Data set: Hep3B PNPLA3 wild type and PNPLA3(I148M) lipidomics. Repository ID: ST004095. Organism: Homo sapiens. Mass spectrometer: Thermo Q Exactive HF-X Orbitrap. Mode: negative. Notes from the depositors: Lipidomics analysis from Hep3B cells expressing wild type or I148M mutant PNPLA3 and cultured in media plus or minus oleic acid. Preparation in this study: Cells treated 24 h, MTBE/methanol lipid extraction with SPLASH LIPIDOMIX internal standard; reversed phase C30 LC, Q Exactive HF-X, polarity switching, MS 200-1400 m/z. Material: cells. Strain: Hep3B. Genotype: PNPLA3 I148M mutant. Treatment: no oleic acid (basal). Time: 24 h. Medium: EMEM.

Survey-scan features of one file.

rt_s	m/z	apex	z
946	865.043	6.9e4	-
946	727.648	6.3e4	-
946	1009.624	5.7e4	1
946	650.518	4.8e4	-
946	977.677	3.8e4	-
946	530.311	3.8e4	-
947	677.545	2.1e5	1
947	971.657	9.4e4	1
947	909.689	9.2e4	-
947	874.667	8.5e4	-
947	857.220	7.2e4	1
947	812.585	6.3e4	-
947	1738.340	5.3e4	1
947	757.647	5.2e4	-
947	1124.612	5.2e4	-
947	302.830	3.7e4	-
948	1051.827	6.6e4	-
948	983.841	6.6e4	-
948	943.713	6.1e4	-
948	285.207	4.1e4	-
949	987.634	2.2e5	1
949	710.650	9.1e4	-
949	941.637	8.5e4	-
949	1063.646	7.0e4	-
949	777.549	4.5e4	-
949	773.634	3.5e4	-
950	840.574	1.9e5	1
950	870.668	1.0e5	-
950	1130.630	8.7e4	-
950	1123.608	8.4e4	-
950	702.588	8.0e4	-
950	984.842	6.8e4	-
950	1039.644	5.3e4	-
950	858.157	4.9e4	-
950	1107.632	3.8e4	-
951	214.498	1.1e5	-
951	1103.733	7.6e4	-
951	829.593	4.3e4	-
951	311.223	3.7e4	-
951	1017.837	3.4e4	-
952	738.587	1.5e5	1
952	481.332	1.3e5	1
952	670.600	1.1e5	-
952	1129.747	1.1e5	1
952	1353.860	9.4e4	1
952	1120.774	8.4e4	1
952	367.264	6.4e4	-
952	1467.854	6.3e4	-
952	960.671	4.0e4	-
952	269.212	3.8e4	-
952	976.551	3.6e4	-
952	815.565	3.6e4	-
953	746.571	2.7e5	1
953	681.579	2.1e5	1
953	618.583	2.0e5	1
953	1234.765	1.6e5	1
953	778.564	1.1e5	1
953	1164.754	6.0e4	-
953	914.590	5.9e4	-
953	1363.885	4.9e4	-
953	828.611	4.2e4	-
954	782.653	2.4e5	1
954	654.560	2.3e5	1
954	691.568	1.1e5	-
954	473.283	1.0e5	-
954	1477.877	1.0e5	1
954	692.571	9.4e4	-
954	409.311	3.6e4	-
954	512.477	3.4e4	-
954	872.632	8.6e4	-
954	845.649	7.1e4	-
955	818.629	1.9e5	1
955	1198.805	1.7e5	1
955	1290.792	6.4e4	1
955	457.388	3.9e4	-
955	302.832	3.8e4	-
956	1189.767	1.6e5	1
956	858.629	9.1e4	-
956	239.129	3.4e4	-
957	870.622	3.2e5	1
957	816.612	5.9e4	-
957	983.616	4.1e4	-
957	229.108	3.9e4	-
957	872.565	3.7e4	-
957	229.937	3.4e4	-
958	916.603	5.4e4	-
958	841.627	4.7e4	-
958	1008.902	4.4e4	-
958	716.618	4.3e4	-
958	230.986	3.8e4	-
959	868.645	1.7e5	1
959	1103.610	8.1e4	-
959	908.563	5.0e4	-
959	701.509	4.6e4	-
959	1051.598	4.2e4	-
960	883.692	1.6e5	1
960	649.514	1.1e5	-
960	961.620	1.1e5	-
960	1644.336	4.7e4	1
960	462.323	3.9e4	-
960	826.635	3.4e4	-
961	968.639	1.6e5	1
961	775.597	6.5e4	-
961	359.071	5.1e4	-
961	1618.320	4.9e4	1
961	917.696	4.4e4	-
961	852.574	4.0e4	-
962	1036.626	7.4e4	1
962	780.592	7.1e4	-
962	1097.592	5.6e4	1
962	1104.613	5.3e4	-
962	874.632	5.0e4	-
962	832.094	3.9e4	-
962	831.205	3.8e4	-
962	525.490	3.7e4	-
962	954.642	3.6e4	-
962	640.589	9.0e4	-
962	1029.606	8.2e4	1
962	708.577	8.0e4	-
962	915.629	6.0e4	-
962	945.640	5.9e4	1
962	742.575	4.7e4	-
962	1052.607	4.3e4	-
963	967.635	2.8e5	-
963	918.623	1.4e5	1
963	821.631	9.9e4	1
963	1076.889	3.9e4	-
964	777.635	2.3e5	-
964	769.571	1.5e5	-
964	1035.623	1.5e5	-
964	778.619	1.2e5	1
964	894.661	9.3e4	1
964	710.628	6.9e4	1
964	831.567	6.7e4	-
964	889.619	3.9e4	-
964	912.667	3.7e4	-
965	639.595	8.3e4	-
965	525.470	3.7e4	-
965	285.909	3.6e4	-
965	1013.629	3.5e4	-
966	815.604	2.5e5	-
966	773.645	6.5e4	-
966	962.622	6.3e4	-
966	1075.885	5.6e4	-
966	294.179	5.4e4	-
966	848.654	4.4e4	-
966	654.580	4.4e4	-
966	1055.733	3.5e4	-
966	842.632	3.4e4	-
966	928.565	3.4e4	-
967	811.582	1.2e5	-
967	692.619	7.5e4	-
967	214.496	7.5e4	-
967	539.505	6.2e4	-
967	935.580	4.2e4	-
967	1165.580	3.6e4	-
968	1337.865	2.5e5	1
968	866.589	1.5e5	1
968	216.879	1.2e5	-
968	1373.844	9.8e4	1
968	407.169	9.0e4	-
968	760.609	8.6e4	-
968	1519.846	7.9e4	1
968	595.325	5.5e4	-
968	1004.726	4.4e4	-
968	329.233	4.0e4	-
969	668.576	1.0e5	1
969	695.595	8.5e4	-
969	1539.351	8.3e4	-
969	632.599	6.8e4	-
969	288.937	6.2e4	-
969	1470.364	5.4e4	1
969	1467.831	5.0e4	1
969	662.609	4.8e4	-
969	1473.360	3.8e4	-
970	1095.854	2.2e5	1
970	792.587	1.5e5	1
970	657.475	1.1e5	1
970	1537.350	4.9e4	1
970	902.610	4.8e4	-
970	474.286	4.3e4	-
970	315.254	4.1e4	-
970	482.336	3.8e4	-
971	890.589	2.5e5	1
971	922.661	2.0e5	1
971	776.603	1.9e5	1
971	1264.775	1.7e5	1
971	1150.784	1.2e5	1
971	936.672	1.0e5	1
971	708.615	9.6e4	1
971	214.500	8.4e4	-
971	958.576	7.7e4	1
971	934.577	6.6e4	-
971	795.589	6.1e4	-
971	1007.898	5.4e4	-
971	790.557	4.1e4	-
971	844.648	4.7e4	-
972	778.640	1.0e5	-
972	742.632	6.2e4	1
972	929.630	5.1e4	-
972	912.594	5.0e4	-
972	686.509	3.9e4	-
973	848.616	2.7e5	1
973	1274.796	1.9e5	1
973	752.603	1.0e5	1
973	1160.805	7.6e4	1
973	1342.783	4.8e4	-
973	245.984	3.4e4	-
974	764.603	2.7e5	1
974	1510.937	7.1e4	1
974	996.614	3.6e4	-
975	696.616	1.3e5	1
975	928.626	9.5e4	-
975	1168.794	3.7e4	-
977	1307.857	4.7e4	1
977	648.470	4.1e4	-
978	640.589	6.8e4	-
978	995.660	5.2e4	-
978	708.577	5.5e4	-
978	1129.625	5.4e4	1
979	868.689	1.4e5	1
979	830.674	7.7e4	-
979	971.656	3.7e4	-
980	926.667	2.8e5	1
980	894.621	1.6e5	1
980	704.621	1.3e5	1
980	669.580	5.7e4	-
980	642.560	5.6e4	-
980	1123.609	3.6e4	-
981	994.654	1.0e5	-
981	1061.638	8.1e4	1
981	710.629	6.4e4	-
981	920.638	4.8e4	1
981	1055.621	3.8e4	-
982	1034.737	1.9e5	1
982	797.656	1.8e5	1
982	987.634	7.7e4	1
982	634.579	4.3e4	-
983	666.605	5.0e4	-
983	857.579	3.5e4	-
984	849.651	3.5e4	-
985	983.841	1.6e5	1
985	1051.828	1.4e5	1
985	734.593	5.4e4	-
986	850.634	6.3e4	1
986	1175.815	4.2e4	1
987	1221.822	9.5e4	1
987	513.451	5.3e4	-
987	1316.767	3.0e5	1
987	1384.755	1.1e5	1
987	812.621	9.4e4	-
987	1264.753	7.5e4	1
987	482.336	3.8e4	-
987	1008.902	3.4e4	-
988	1134.787	3.2e5	1
988	1170.765	2.0e5	1
988	830.606	1.7e5	1
988	1494.942	8.5e4	1
988	1197.785	7.6e4	1
988	1310.750	7.1e4	1
988	1238.752	4.2e4	-
988	1378.739	3.8e4	-
989	761.610	8.0e4	-
989	1332.738	4.9e4	1
989	1452.741	4.6e4	-
989	1400.723	3.5e4	1
990	760.609	9.7e4	-
991	910.659	2.2e5	1
991	692.620	1.5e5	1
991	214.499	5.6e4	-
991	1385.888	4.9e4	1
991	248.887	4.4e4	-
992	746.590	2.8e5	1
992	685.544	6.9e4	-
992	368.962	6.8e4	-
992	753.533	5.7e4	1
992	835.682	5.4e4	-
992	796.667	5.0e4	-
992	942.688	3.7e4	-
993	874.700	2.3e5	1
993	898.699	1.6e5	1
993	520.910	1.3e5	-
993	668.577	6.7e4	-
993	939.679	6.3e4	1
993	632.599	4.2e4	-
993	695.595	3.9e4	-
993	239.129	3.8e4	-
993	248.889	3.7e4	-
993	249.035	3.4e4	-
994	248.945	4.9e4	-
994	852.692	4.0e4	-
995	681.617	5.3e4	-
995	1291.863	5.2e4	1
995	711.560	3.5e4	-
995	730.577	7.3e4	1
995	274.977	5.5e4	-
996	776.603	5.1e4	-
996	1191.782	4.7e4	-
996	708.615	4.1e4	-
997	824.618	3.1e5	1
997	1165.767	1.0e5	1
997	1208.825	6.6e4	1
997	1465.876	3.5e4	-
998	1397.888	1.8e5	1
998	719.587	9.2e4	-
1000	786.602	2.8e5	1
1000	624.594	1.9e5	1
1000	735.582	1.7e5	-
1000	734.593	7.2e4	-
1000	738.581	4.9e4	-
1000	877.702	3.9e4	-
1000	212.964	3.7e4	-
1000	213.911	3.4e4	-
1001	848.617	2.6e5	1
1001	728.641	1.9e5	1
1001	796.630	1.7e5	-
1001	241.996	1.4e5	-
1001	854.591	4.1e4	-
1001	790.602	4.0e4	-
1001	269.212	3.6e4	-
1002	778.658	6.1e4	-
1002	1210.806	5.4e4	1
1002	718.614	5.4e4	-
1002	1139.751	4.6e4	-
1002	228.963	3.7e4	-
1002	874.655	3.7e4	-
1002	791.609	3.7e4	-
1003	1018.742	2.9e5	1
1003	981.651	1.1e5	-
1003	654.605	8.7e4	-
1003	720.590	4.7e4	-
1003	1050.641	3.9e4	-
1003	829.588	3.9e4	-
1003	530.310	3.6e4	-
1004	785.653	1.6e5	1
1004	722.592	1.2e5	1
1004	1086.729	5.1e4	-
1004	582.881	4.8e4	-
1004	214.500	3.8e4	-
1004	858.624	1.7e5	1
1004	348.954	5.8e4	-
1004	1194.810	4.6e4	-
1004	1220.825	4.1e4	-
1005	836.617	1.9e5	1
1005	896.636	9.3e4	1
1005	982.655	6.4e4	-
1005	732.592	3.8e4	-
1005	875.598	3.6e4	-
1006	913.664	3.1e5	1
1006	1125.849	9.5e4	1
1006	1001.843	5.8e4	1
1006	1049.639	5.6e4	-
1007	826.678	1.4e5	1
1007	991.903	1.3e5	1
1007	940.671	1.3e5	1
1007	848.686	1.0e5	-
1007	1008.899	3.9e4	-
1008	1059.891	1.0e5	1
1009	1182.809	1.7e5	1
1009	758.608	8.8e4	1
1009	1131.763	7.7e4	1
1009	275.076	4.3e4	-
1010	950.692	2.2e5	1
1010	836.697	6.5e4	-
1010	314.112	4.8e4	-
1010	214.500	3.5e4	-
1011	766.539	3.6e4	-
1012	640.581	9.3e4	1
1012	764.586	5.6e4	1
1012	828.575	3.6e4	-
1013	678.604	6.6e4	-
1013	816.572	4.3e4	-
1013	752.642	4.1e4	-
1014	718.636	1.2e5	1
1014	1427.900	1.0e5	1
1014	741.653	9.1e4	1
1014	809.639	8.1e4	1
1015	300.097	1.3e5	-
1015	1262.796	7.3e4	1
1015	851.638	3.7e4	1
1015	786.623	9.1e4	1
1015	812.620	4.2e4	-
1016	764.608	4.3e4	-
1016	728.642	3.5e4	-
1017	1057.748	1.7e5	1
1017	1083.763	1.6e5	1
1017	824.619	9.7e4	-
1017	872.694	6.8e4	-
1017	782.612	6.2e4	-
1017	894.620	6.1e4	1
1017	248.945	3.9e4	-
1018	762.600	2.0e5	-
1018	227.982	3.6e4	-
1019	680.620	2.9e5	1
1019	796.631	5.3e4	-
1019	229.906	4.9e4	-
1019	385.939	3.8e4	-
1019	706.636	3.7e4	-
1023	942.621	3.9e4	-
1023	921.680	3.5e4	-
